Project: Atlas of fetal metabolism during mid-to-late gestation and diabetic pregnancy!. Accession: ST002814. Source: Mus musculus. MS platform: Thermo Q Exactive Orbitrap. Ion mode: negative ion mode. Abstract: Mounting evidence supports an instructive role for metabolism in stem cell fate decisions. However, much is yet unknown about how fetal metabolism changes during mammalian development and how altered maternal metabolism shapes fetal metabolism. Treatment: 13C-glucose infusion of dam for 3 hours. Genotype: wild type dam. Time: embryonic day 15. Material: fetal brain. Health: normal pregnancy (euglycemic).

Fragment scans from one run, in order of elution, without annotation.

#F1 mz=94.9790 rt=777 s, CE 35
large (20-100%): 76.9685,94.9790

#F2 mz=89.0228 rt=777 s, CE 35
large (20-100%): 89.0229
small (0-20%): 56.0740,71.0121,73.0098,87.0074

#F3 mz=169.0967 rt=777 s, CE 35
large (20-100%): 169.0968
small (0-20%): 67.9945,71.0124,122.8315,125.0959,153.0919

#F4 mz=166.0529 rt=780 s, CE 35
large (20-100%): 79.9557,166.0527
small (0-20%): 68.9942,80.9636,122.9658,140.9763

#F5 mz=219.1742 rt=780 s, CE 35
large (20-100%): 219.1742
small (0-20%): 219.0753,219.0970,219.1295,219.2088,219.2625

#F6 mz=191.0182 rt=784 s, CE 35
large (20-100%): 85.0280,87.0072,111.0072
small (0-20%): 57.0331,71.0122,88.0104,112.0103,129.0180,191.0186

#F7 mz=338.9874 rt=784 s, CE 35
large (20-100%): 78.9575,85.9016,96.9680,105.0804,241.0119,274.9706,276.8789,289.7171

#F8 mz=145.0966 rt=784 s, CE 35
large (20-100%): 56.9943,145.0966
small (0-20%): 60.9915,71.0698,83.0486,99.0414,100.9238,100.9838,101.0592,102.0543,139.9293

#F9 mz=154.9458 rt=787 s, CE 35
large (20-100%): 154.9460
small (0-20%): 56.0210,118.9881

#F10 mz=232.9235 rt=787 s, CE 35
large (20-100%): 214.9126,232.9239
small (0-20%): 83.0486

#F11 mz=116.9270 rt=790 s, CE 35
large (20-100%): 116.9269
small (0-20%): 60.9916,72.9682,73.0280,74.9922,99.9241,100.9242

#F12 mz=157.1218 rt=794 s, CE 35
large (20-100%): 90.9698,157.1218
small (0-20%): 74.9923,78.9574,113.0592
